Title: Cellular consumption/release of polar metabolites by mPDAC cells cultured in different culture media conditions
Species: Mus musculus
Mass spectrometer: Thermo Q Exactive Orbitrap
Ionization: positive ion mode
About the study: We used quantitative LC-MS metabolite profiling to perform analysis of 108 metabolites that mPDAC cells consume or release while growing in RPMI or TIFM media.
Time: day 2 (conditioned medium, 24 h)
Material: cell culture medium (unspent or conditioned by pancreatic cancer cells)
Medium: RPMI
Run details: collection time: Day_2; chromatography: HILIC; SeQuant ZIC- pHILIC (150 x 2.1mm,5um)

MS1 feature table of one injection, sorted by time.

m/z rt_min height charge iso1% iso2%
371.228 2.31 2.4e5 - - -
350.418 2.31 1.5e5 - - -
301.286 2.31 1.4e5 - - -
472.276 2.33 4.1e5 - - -
360.061 2.33 3.0e5 - - -
437.433 2.33 1.2e5 - - -
243.160 2.33 1.1e5 - - -
438.437 2.35 3.0e5 - - -
314.218 2.35 2.3e5 - - -
776.624 2.35 2.1e5 - - -
340.395 2.35 1.7e5 - - -
619.528 2.35 1.7e5 - - -
358.244 2.35 1.4e5 - - -
313.322 2.35 1.4e5 - - -
428.250 2.37 5.9e5 1 23 -
357.279 2.37 3.9e5 1 28 -
745.559 2.37 1.5e5 1 70 -
369.429 2.37 1.4e5 - - -
530.264 2.37 1.3e5 - - -
159.585 2.37 1.2e5 - - -
91.409 2.37 1.0e5 - - -
468.391 2.37 9.6e4 - - -
360.363 2.39 2.4e5 - - -
749.594 2.39 2.0e5 - - -
591.497 2.39 1.8e5 - - -
353.049 2.39 1.6e5 - - -
773.589 2.39 1.5e5 - - -
467.349 2.39 1.3e5 - - -
774.595 2.39 1.2e5 - - -
226.181 2.41 4.8e5 - - -
496.364 2.41 2.2e5 - - -
415.283 2.41 1.7e5 - - -
190.144 2.41 1.6e5 - - -
401.383 2.41 1.4e5 - - -
187.145 2.41 1.1e5 - - -
294.192 2.41 8.8e4 - - -
333.145 2.43 2.2e5 - - -
740.606 2.43 1.8e5 - - -
219.143 2.43 1.8e5 - - -
367.197 2.43 1.7e5 - - -
270.192 2.43 1.4e5 - - -
253.155 2.43 1.2e5 - - -
906.259 2.43 1.0e5 - - -
156.139 2.44 4.6e5 - - -
349.184 2.44 1.7e5 - - -
768.633 2.44 1.3e5 - - -
400.379 2.46 4.7e5 - - -
128.107 2.46 2.3e5 - - -
320.366 2.46 1.8e5 - - -
245.187 2.46 1.6e5 - - -
309.182 2.46 1.4e5 - - -
684.547 2.46 1.2e5 - - -
213.113 2.46 1.0e5 - - -
273.092 2.46 9.6e4 - - -
386.328 2.46 9.1e4 - - -
169.086 2.46 8.6e4 - - -
423.426 2.46 7.6e4 - - -
212.165 2.46 7.1e4 - - -
340.197 2.48 6.1e5 - - -
323.171 2.48 5.1e5 - - -
185.129 2.48 2.0e5 - - -
230.176 2.48 2.0e5 - - -
218.139 2.48 1.9e5 - - -
654.440 2.48 1.9e5 - - -
236.167 2.48 1.5e5 - - -
356.373 2.48 1.4e5 - - -
89.060 2.48 1.1e5 - - -
262.145 2.48 9.1e4 - - -
249.135 2.48 8.5e4 - - -
424.007 2.48 8.3e4 - - -
642.604 2.48 6.8e4 - - -
261.131 2.50 3.7e5 - - -
205.147 2.50 3.0e5 - - -
173.129 2.50 2.8e5 - - -
193.134 2.50 2.7e5 - - -
340.260 2.50 2.5e5 - - -
177.113 2.50 2.4e5 - - -
305.158 2.50 2.2e5 - - -
200.146 2.50 2.2e5 - - -
306.182 2.50 1.8e5 - - -
202.087 2.50 1.8e5 - - -
398.364 2.50 1.7e5 - - -
121.097 2.50 1.7e5 - - -
246.171 2.50 1.3e5 - - -
165.076 2.50 1.3e5 - - -
201.113 2.50 1.2e5 - - -
234.134 2.50 1.2e5 - - -
222.113 2.50 1.2e5 - - -
155.107 2.50 1.1e5 - - -
198.113 2.50 9.9e4 - - -
171.138 2.50 9.2e4 - - -
245.139 2.50 8.9e4 - - -
231.171 2.50 8.8e4 - - -
170.118 2.50 8.8e4 - - -
180.102 2.50 7.8e4 - - -
184.061 2.52 6.1e5 - - -
165.114 2.52 4.7e5 - - -
280.166 2.52 4.5e5 - - -
279.145 2.52 3.9e5 - - -
456.447 2.52 3.6e5 - - -
